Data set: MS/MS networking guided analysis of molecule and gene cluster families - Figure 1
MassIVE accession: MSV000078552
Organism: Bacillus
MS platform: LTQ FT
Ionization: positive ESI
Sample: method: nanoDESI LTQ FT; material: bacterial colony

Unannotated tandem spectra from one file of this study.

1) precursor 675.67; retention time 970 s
332.2476 9
446.1824 6
467.2354 24
491.1808 9
492.4037 6
503.9713 7
512.2361 18
513.2255 11
514.4860 6
525.2322 9
526.3224 7
527.3285 10
528.3217 12
542.5214 7
543.3845 7
544.3918 8
546.4449 8
554.2953 7
559.3464 10
560.3860 8
562.3866 7
584.2749 6
585.3327 7
610.3105 6
612.3584 14
613.4008 6
614.4011 9
629.3223 8
630.2772 24
631.3662 15
638.3806 13
639.3177 9
656.3542 100
657.3564 42
658.3740 18
665.4434 17

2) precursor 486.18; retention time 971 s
229.2820 12
306.3074 8
322.3726 7
323.3661 14
324.3135 15
338.2204 10
339.2408 9
354.2588 15
355.2458 13
357.3351 9
358.3799 7
364.4391 8
365.2032 45
366.2357 14
367.3140 10
368.3453 19
369.2431 8
373.2317 8
395.1850 12
396.3002 7
423.2559 7
424.4490 10
426.3918 8
439.2016 12
440.3265 7
441.1996 22
442.4657 12
449.1625 18
450.3167 15
451.3489 8
463.8607 13
467.2285 100
468.2804 84
469.2957 24
476.1252 34
477.0493 50

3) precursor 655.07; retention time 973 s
393.7942 5
467.3534 8
492.3640 18
493.3673 9
507.3763 6
508.3528 5
509.2316 16
510.3115 37
511.4357 7
521.3318 8
523.4120 5
524.2785 7
525.4233 7
526.3993 8
534.6155 5
539.3080 7
555.4531 6
564.3430 6
580.8632 6
592.4042 7
594.4782 9
595.3127 5
596.3150 18
597.3718 11
609.1038 5
610.1769 18
611.3732 7
618.4370 6
619.4036 7
624.3200 10
632.2194 6
636.2350 100
637.2994 36
638.3356 13
645.1080 20
646.0471 6

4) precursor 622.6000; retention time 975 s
359.3718 6
396.3019 23
397.3280 8
398.3242 40
407.1345 10
412.3633 6
440.2770 31
456.1788 7
457.3913 11
458.4882 9
459.2786 8
460.3359 9
474.3172 6
490.1989 10
491.2370 7
501.3194 6
506.3531 9
507.3312 7
508.3122 7
509.3711 6
529.3193 19
559.1278 7
561.2072 7
563.1488 7
565.1812 6
576.4167 6
577.3556 14
578.3265 11
585.6410 8
586.4060 9
599.5464 9
603.3177 100
604.2621 45
605.2115 18
612.6483 13
613.5089 11

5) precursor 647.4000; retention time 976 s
304.2708 14
319.3441 14
407.2170 8
418.3455 8
462.3576 9
467.1897 10
483.5873 11
484.3441 15
485.3899 14
496.3542 8
499.3144 13
500.3180 7
513.1716 8
515.4233 13
517.4102 8
526.2725 11
527.2764 45
529.4243 10
531.4749 15
532.4105 10
533.3989 12
557.3711 8
582.7333 8
586.3192 8
602.3896 23
603.2946 9
604.4035 13
610.3506 9
611.4377 11
615.2456 8
628.3738 100
629.4014 67
630.3495 34
637.0829 31
637.8407 12
638.6190 12

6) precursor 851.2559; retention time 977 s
347.1922 10
348.2715 6
365.1810 4
467.1968 5
468.2830 6
509.2881 22
510.2531 30
511.4061 5
527.2489 28
528.2001 38
529.2002 7
629.2942 5
630.3395 8
671.3503 20
672.3071 56
673.2792 8
689.2285 32
690.2725 100
691.2816 15
692.3258 5
732.2874 9
792.1704 100
793.3212 23
834.3141 17
835.3187 6

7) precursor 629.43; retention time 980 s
287.1719 11
448.2360 10
466.3639 16
467.2960 24
468.3029 9
481.3131 8
482.2505 10
497.4552 10
498.4097 9
500.2990 9
508.2864 9
509.2459 21
513.2377 10
514.2433 17
515.2829 12
527.2073 10
529.2103 8
539.1733 9
540.2899 9
544.4457 8
547.2468 8
566.2808 12
567.4448 8
568.3940 10
569.3242 30
584.3259 23
585.3906 15
592.3777 13
593.3448 8
606.1760 9
610.3298 100
611.2714 83
612.2621 25
617.1556 10
619.1616 17
620.0640 38

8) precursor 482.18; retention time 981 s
271.2588 8
301.2681 10
302.1615 6
316.2646 6
319.1492 45
320.1895 28
322.3442 5
334.2219 7
335.2359 7
350.2273 8
351.2298 7
364.3956 6
365.2996 9
366.3900 10
367.4510 6
369.3303 6
391.1471 7
392.1532 9
393.2059 6
421.1580 11
422.2899 14
423.3523 9
435.3396 7
436.4008 10
437.3686 18
438.2828 19
439.4547 6
445.3338 11
446.2338 11
460.0434 7
463.3187 100
464.2678 75
465.3035 19
472.1871 28
472.7964 14
473.4387 25

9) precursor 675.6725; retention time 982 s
335.0914 10
344.2773 14
353.1871 15
414.2928 10
425.1605 16
434.2752 22
506.2403 20
507.4484 10
514.5056 20
515.4325 39
517.0837 9
529.2274 12
541.5188 9
545.1350 11
547.2406 10
556.2050 11
557.2682 10
561.3057 14
563.1713 16
564.4849 10
587.3333 33
596.1305 35
596.9183 16
616.3986 16
631.2332 15
632.2029 21
633.1692 24
634.3058 13
640.4702 10
641.5034 15
647.4971 9
658.3156 100
659.2938 64
660.4032 28
667.5328 15
668.2375 8

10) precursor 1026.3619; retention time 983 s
579.3733 6
600.4254 9
689.4968 9
704.9226 9
712.3483 11
754.4751 12
775.8961 12
778.0206 8
802.5629 19
804.5297 36
805.6257 7
829.4214 7
846.4636 24
847.4915 7
849.4088 10
851.1986 7
867.3718 53
875.5983 14
876.6215 7
909.2354 12
917.3535 7
927.8667 12
928.6371 14
935.5164 31
936.8984 15
963.5474 8
965.5168 6
966.4027 11
967.2312 11
969.3204 100
983.5651 16
985.4612 7
1009.2675 79
1010.3398 33
1011.3580 12
1015.8934 10

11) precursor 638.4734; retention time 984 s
365.0706 15
414.2539 24
449.4378 6
456.2818 18
457.3721 7
474.3467 9
475.3985 12
476.3403 15
490.3291 6
499.4730 6
506.1894 10
509.3946 10
522.4716 8
527.1854 44
528.2113 6
529.7825 6
534.3864 9
538.1993 7
547.3256 8
548.3002 7
562.2374 6
575.5183 10
576.3339 6
577.3314 6
579.4982 7
580.5930 7
592.6533 6
593.4577 12
594.3193 10
601.3428 12
614.9327 8
619.3269 100
620.2728 70
621.4013 16
628.2357 25
629.0577 14

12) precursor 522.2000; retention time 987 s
162.1271 21
163.1915 12
180.1469 100
181.2019 60
267.1832 4
272.2847 7
344.2621 8
353.1445 40
354.2249 7
361.2256 4
362.2170 5
365.2172 9
390.2629 15
403.2244 4
434.3251 15
439.2286 5
442.4458 6
443.4849 13
463.1349 4
479.4659 6
480.3572 5
487.1796 6
493.1508 6
505.2746 41
506.2928 21
507.3075 7
511.7422 5
512.3994 5
513.7772 8
514.6796 21
515.4899 7

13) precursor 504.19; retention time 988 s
180.1816 33
288.3251 4
306.2618 6
324.2201 22
342.1860 40
369.1653 5
391.2614 4
444.2196 7
460.3010 4
468.3215 18
485.2915 27
486.2522 100
487.3144 9
493.7245 7
494.5205 18
495.5393 6

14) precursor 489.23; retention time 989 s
245.2679 9
262.2861 10
272.0938 10
300.2032 24
326.2255 9
342.2590 14
343.3701 7
357.2928 13
358.2416 10
360.2899 7
368.1355 9
372.3059 9
373.3423 9
398.4901 10
399.3623 7
400.3703 8
408.0622 7
413.1955 34
414.1042 10
416.6617 7
421.1648 8
429.3185 9
442.3459 7
443.4351 13
444.3276 12
445.1008 11
452.2282 12
453.2128 15
455.4455 7
470.2665 69
471.2845 100
472.1948 37
479.1469 43
480.0740 32
480.9335 18
482.1697 9

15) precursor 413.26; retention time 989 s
171.1606 6
180.0938 11
189.0931 13
226.1961 6
233.1339 8
234.1152 6
250.1663 7
251.2586 7
267.1288 6
272.0802 6
281.1699 9
282.2426 21
283.2955 6
299.1186 14
301.2014 100
302.2073 17
307.2231 7
311.3254 8
322.3542 23
323.3007 16
324.2728 6
330.2101 19
339.2797 6
350.3897 8
352.2259 15
353.3187 24
367.1260 13
368.1461 10
369.1241 9
376.2231 9
377.2955 13
394.2543 63
395.2991 82
396.2927 25
397.3347 13
400.9832 6

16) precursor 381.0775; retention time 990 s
140.0875 6
202.1574 67
203.0872 46
217.2111 6
220.2017 8
236.2406 7
237.0737 9
250.1161 39
251.3181 16
263.2034 6
265.2966 7
270.2811 7
285.3258 7
292.1153 6
293.2462 13
294.2706 7
295.2938 13
310.3172 8
320.3204 10
336.1754 11
337.2516 11
338.3367 14
339.3656 12
341.2259 5
347.3023 13
355.2023 7
360.0082 11
361.1222 7
364.1830 97
365.1943 100
366.2448 28
370.9872 10
373.0565 35
373.9204 52
374.9022 6
376.1361 7

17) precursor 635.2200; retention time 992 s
292.1610 10
293.2622 10
365.1403 24
447.2540 18
454.1209 12
455.2438 8
472.3336 13
473.2982 14
488.3712 7
489.3318 8
499.2754 7
503.2754 7
514.3258 10
515.2667 10
532.3331 14
553.0046 7
559.8330 6
560.4678 6
572.2928 7
575.1478 7
578.3130 7
579.4807 7
581.3151 7
589.3079 7
590.3052 13
591.4481 15
598.2758 28
599.3735 13
607.5818 9
616.2637 100
617.2596 62
618.2735 25
619.6167 6
624.8505 16
625.6041 22
626.2906 11

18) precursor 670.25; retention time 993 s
327.0952 9
347.2955 26
418.0596 6
426.2131 7
480.3302 6
498.4060 11
507.3439 11
509.1643 100
523.4141 9
527.2497 15
528.4414 5
541.4169 6
549.1523 6
554.4028 7
561.8290 6
569.2582 6
579.4346 14
580.4517 7
581.3687 7
588.6432 7
589.4167 7
602.9013 6
610.4752 6
611.3715 7
613.4130 7
623.0342 5
625.4009 14
626.3519 9
627.3849 5
633.1555 11
634.3297 10
651.3272 61
652.3752 47
653.4253 15
660.1738 20
661.2482 9

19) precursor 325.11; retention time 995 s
162.0467 7
211.1650 6
279.2927 4
280.2749 5
288.1535 14
306.1914 100
307.1969 17
308.2874 4
315.0725 9

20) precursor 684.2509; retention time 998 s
342.2814 16
343.2471 19
344.2502 14
353.2612 25
429.3713 22
434.3059 84
457.2910 10
505.8463 13
506.8256 12
514.4404 18
515.2778 72
523.3253 17
524.4773 16
527.2266 66
528.4164 11
539.3096 11
543.1351 13
553.3969 14
555.3635 11
556.4796 11
571.1901 17
587.3469 11
627.3715 12
641.5259 18
642.2869 17
643.4517 15
649.0339 15
650.2056 17
667.2768 93
668.3205 100
669.3579 40
672.6339 12
673.6597 11
675.8812 21
676.6697 16
677.8275 13

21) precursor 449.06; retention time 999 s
223.0396 65
283.2572 7
286.2757 7
287.1850 7
301.1932 6
302.2216 8
317.2835 7
318.1765 9
333.2017 5
334.0237 9
335.2791 7
336.1503 7
347.2343 5
358.0885 8
359.2271 7
360.1947 6
361.0436 5
365.1626 8
367.0678 5
381.1721 42
388.2979 6
389.2610 7
391.4090 6
402.9363 100
404.2693 12
405.2393 9
412.1372 17
413.1255 11
418.3770 6
430.2386 87
431.2296 62
432.2440 21
436.0894 6
439.0581 28
439.9697 23
440.9276 6

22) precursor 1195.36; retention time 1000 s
431.5116 7
689.3892 30
690.4381 100
691.3175 8
833.2799 10
851.7125 9
852.3787 9
867.8676 8
869.2994 6
943.2203 8
996.3821 7
998.5880 6
1014.1123 7
1030.5215 10
1032.4377 11
1033.5665 21
1063.3971 11
1067.4479 8
1074.2893 13
1075.5994 7
1077.3903 9
1080.4856 7
1098.7444 7
1122.8384 7
1134.4755 30
1135.5535 6
1137.7180 7
1141.6191 20
1151.3743 12
1155.3361 8
1169.1368 19
1173.7233 7
1175.5244 9
1176.4701 36
1177.3984 18
1178.4690 10

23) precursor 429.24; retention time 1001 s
180.1223 11
249.1897 15
266.2094 7
267.2730 8
296.3225 15
297.2548 9
298.2011 5
308.2373 7
313.1812 6
314.1916 7
315.1236 6
329.0831 7
338.2778 8
339.2937 9
340.2127 6
341.2404 7
345.0179 7
347.1075 6
360.2473 6
362.4318 7
368.1842 16
369.2018 10
382.3886 7
383.2075 6
384.2224 10
385.3138 10
392.2734 9
393.2610 9
394.2946 7
410.2116 100
411.2455 64
412.2511 26
416.4618 7
419.4772 33
420.2508 18
420.9039 15

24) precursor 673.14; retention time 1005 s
329.0322 11
330.1220 16
331.2428 20
347.1246 14
348.0834 20
420.3814 11
431.2666 9
451.0879 9
493.1118 15
501.1514 17
509.3841 23
510.3026 65
511.1578 25
525.3259 13
526.3602 10
527.3096 9
538.3707 11
540.5425 9
542.3490 11
552.4998 10
572.2953 11
611.2450 12
612.4115 11
613.4360 22
614.3840 14
628.2228 29
629.2867 19
636.5088 15
644.5895 11
650.6822 13
653.6191 41
654.3634 100
655.3244 81
656.2010 15
663.0702 44
664.0872 18

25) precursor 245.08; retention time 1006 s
112.1373 29
148.1580 10
184.1718 6
185.1156 15
198.1759 6
199.1393 22
200.1896 11
209.2102 9
214.2710 7
217.0132 5
226.1268 68
227.1220 100
228.2016 17
229.2503 16
235.0576 5
235.9033 13

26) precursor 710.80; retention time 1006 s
365.1707 23
366.3849 23
367.2034 37
368.0852 9
429.2132 14
449.2653 11
483.8866 9
489.1718 8
527.3123 18
544.3254 9
547.2974 19
548.3528 11
578.3412 18
581.2564 10
589.0554 13
590.2719 10
591.2740 15
594.3478 14
596.4091 8
611.3807 10
617.2474 11
637.3097 9
648.4747 12
664.4780 9
665.4097 15
666.4418 16
673.4733 8
681.1763 8
683.4138 10
691.3081 100
692.2380 62
693.4395 34
694.4185 8
697.6907 8
700.5968 19
701.5332 18

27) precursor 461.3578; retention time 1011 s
218.2746 7
289.3261 9
298.2325 17
299.2790 9
313.2247 9
314.1849 13
325.0341 8
329.3381 10
330.3400 36
331.3838 7
339.9245 8
341.1445 14
343.1975 9
344.1377 8
346.3143 10
347.2964 7
361.4467 12
370.3395 10
371.2826 8
379.3893 12
393.4668 15
394.4872 7
401.6841 13
412.3347 11
415.2112 8
416.3083 14
417.3044 11
424.4574 13
425.2448 18
430.4428 7
438.7301 7
442.2591 100
443.2105 91
444.3476 30
448.7665 9
452.5125 13

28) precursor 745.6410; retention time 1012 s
403.2931 24
526.5339 10
527.2450 45
528.2835 12
555.0652 34
565.2333 14
566.3022 11
582.4727 11
583.3604 20
584.3159 12
599.3370 9
610.6169 12
613.5293 8
614.3981 12
625.0705 22
626.3361 9
630.7234 15
631.4717 11
638.2079 10
671.5164 11
672.4372 9
685.1361 13
686.4192 9
688.4207 14
700.4679 17
701.4121 9
702.2977 16
708.3433 10
710.4005 22
716.1189 12
726.2679 24
727.2595 69
728.2247 100
729.3517 10
735.4714 17
736.4921 14

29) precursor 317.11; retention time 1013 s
130.0996 9
158.1310 21
166.1005 8
175.2272 6
180.1728 40
184.2159 8
186.2330 8
197.1715 7
201.2031 6
202.2041 12
203.2226 17
217.2044 7
218.2374 6
221.1990 8
227.1935 20
228.2345 6
244.3011 7
245.1836 7
249.1637 6
250.1495 7
254.2836 10
255.1984 7
258.2981 6
259.2401 6
269.1542 13
270.2694 9
272.1324 100
273.0049 24
274.2108 13
280.1566 16
281.2296 13
282.2154 11
298.1760 95
299.1381 85
300.1921 54
301.3544 9

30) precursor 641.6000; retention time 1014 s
298.3638 18
299.2234 15
365.2618 11
467.2709 69
468.2982 13
475.2586 10
479.3127 17
480.1811 12
491.2812 15
492.2494 10
509.4249 16
511.2696 13
521.1025 10
525.1691 25
526.2411 21
527.2726 24
528.2285 22
529.3878 11
543.3086 12
551.1144 10
578.3311 25
579.3721 17
580.3500 11
581.4595 16
582.5446 11
596.4200 35
597.4125 16
598.2778 11
604.2172 16
605.2800 11
606.1398 9
618.2746 10
622.2878 100
623.3078 95
624.2584 58
631.5458 33

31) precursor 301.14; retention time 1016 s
132.1693 31
166.0853 6
171.1884 5
185.1650 7
186.1781 12
188.1741 13
200.2061 5
205.2013 26
211.1870 7
212.1823 5
227.2761 6
228.2880 5
238.2101 10
239.2114 8
240.1502 4
245.1903 16
254.1021 7
255.1886 11
256.1451 14
257.2036 9
265.2271 6
266.1943 8
272.1791 5
273.2638 7
279.2531 5
282.1026 31
283.1321 100
284.2448 28

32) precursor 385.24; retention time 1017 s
153.1304 9
156.1313 4
167.1274 7
169.2007 5
171.2235 100
180.1139 10
205.1894 5
236.1849 35
237.2809 6
252.1349 6
253.1460 6
254.1667 67
255.2677 9
269.3258 4
271.2575 4
272.2473 7
273.2606 5
287.2451 19
311.1609 8
322.3046 6
323.3992 5
324.3774 9
325.3141 6
326.1691 4
338.2728 5
339.2830 7
340.2563 9
341.2992 6
349.1922 6
350.2897 5
366.2373 31
367.2747 73
368.3452 23
369.3539 5
375.4001 12

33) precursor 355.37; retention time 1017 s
181.2094 6
192.1342 11
209.1463 7
211.2587 11
222.0838 7
223.2071 8
225.1671 6
227.2188 6
239.2240 13
241.2807 13
255.1470 8
264.1203 23
265.2766 11
266.2715 11
267.1968 12
273.2065 26
283.1668 10
291.3015 6
294.2160 8
295.1012 9
296.3498 6
297.2693 8
308.2182 12
309.1993 11
310.2828 26
311.2523 10
312.1809 8
318.2690 8
319.3016 11
325.3073 10
336.2461 100
337.2687 55
338.2808 31
339.2901 6
345.1725 22
345.8123 15

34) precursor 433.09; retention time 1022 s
147.1175 5
207.0639 54
263.1485 8
267.1273 8
271.1356 4
272.1370 8
301.2555 6
313.2487 4
319.1721 5
327.1577 12
344.1635 9
353.1893 19
365.1166 100
387.0150 83
388.3065 6
397.2107 6
414.2749 32
415.2726 37
416.2205 10
423.1102 13
424.1488 13
425.0758 7

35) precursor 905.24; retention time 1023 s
317.2193 13
418.2091 5
475.2138 31
476.3629 8
563.2313 5
611.2018 85
612.2683 25
646.3480 5
689.4592 7
712.3066 9
769.2542 100
770.3292 54
803.4956 10
804.5602 7
885.5350 5
886.4249 11
887.3088 7
888.4666 12
903.7111 5

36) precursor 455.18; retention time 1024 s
180.1960 26
274.3098 7
275.1541 11
276.1061 29
287.2251 12
293.1495 7
294.1301 15
324.2274 5
325.1816 30
335.1001 9
338.3402 5
341.1429 10
347.1108 57
364.3627 8
365.2494 10
366.2710 8
372.3793 6
388.1241 5
393.3598 6
394.3081 19
396.4603 6
401.3999 5
408.5018 8
409.4942 6
410.2892 11
411.2358 11
419.0962 10
420.2380 7
426.1489 6
428.1298 5
436.2950 53
437.2296 100
438.2221 40
445.0629 26
446.0589 32
446.9122 18

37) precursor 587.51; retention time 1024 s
244.2060 32
245.2301 19
344.3539 16
365.3431 17
376.3761 7
425.2303 14
454.2249 8
455.3346 13
456.1530 7
457.1790 8
458.1707 13
467.2227 9
469.3391 7
471.2113 11
472.2787 13
473.2761 17
475.3536 10
476.2907 17
487.2724 11
497.2886 10
506.4244 8
525.6138 8
526.6016 11
527.2831 63
528.2056 44
529.3282 13
542.2435 24
543.3502 22
550.2991 17
551.3942 11
568.3342 100
569.2657 79
570.2800 26
577.5692 33
578.4314 10
579.0417 8

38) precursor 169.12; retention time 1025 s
120.1370 100
121.0599 25
122.1041 95
124.1660 23
126.9632 4
133.1011 6
150.1192 40
151.0688 55
152.1640 34

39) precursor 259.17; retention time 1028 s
129.1216 45
140.1075 8
141.0751 12
144.0828 9
147.1266 5
168.9879 5
185.1719 5
191.1611 5
195.2278 8
197.2310 7
198.2470 9
211.2346 4
213.1414 82
214.1630 32
215.1194 10
216.0280 5
222.1933 33
223.1346 23
240.1336 67
241.1432 100
242.2249 34
243.2297 7
250.0435 16
250.9016 5

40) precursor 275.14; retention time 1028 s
156.0562 7
158.1855 12
184.0335 11
185.1313 18
186.1031 5
194.2169 12
195.0705 5
203.2007 7
211.1781 4
212.1621 8
215.0818 9
217.0985 5
226.1421 8
228.1421 7
229.2600 23
230.2268 11
231.2437 5
238.1202 19
239.1665 22
240.3011 6
245.1664 5
246.1252 6
256.1219 100
257.2599 88
258.2208 28
259.2291 29
265.3157 34
266.1610 27
266.8361 6
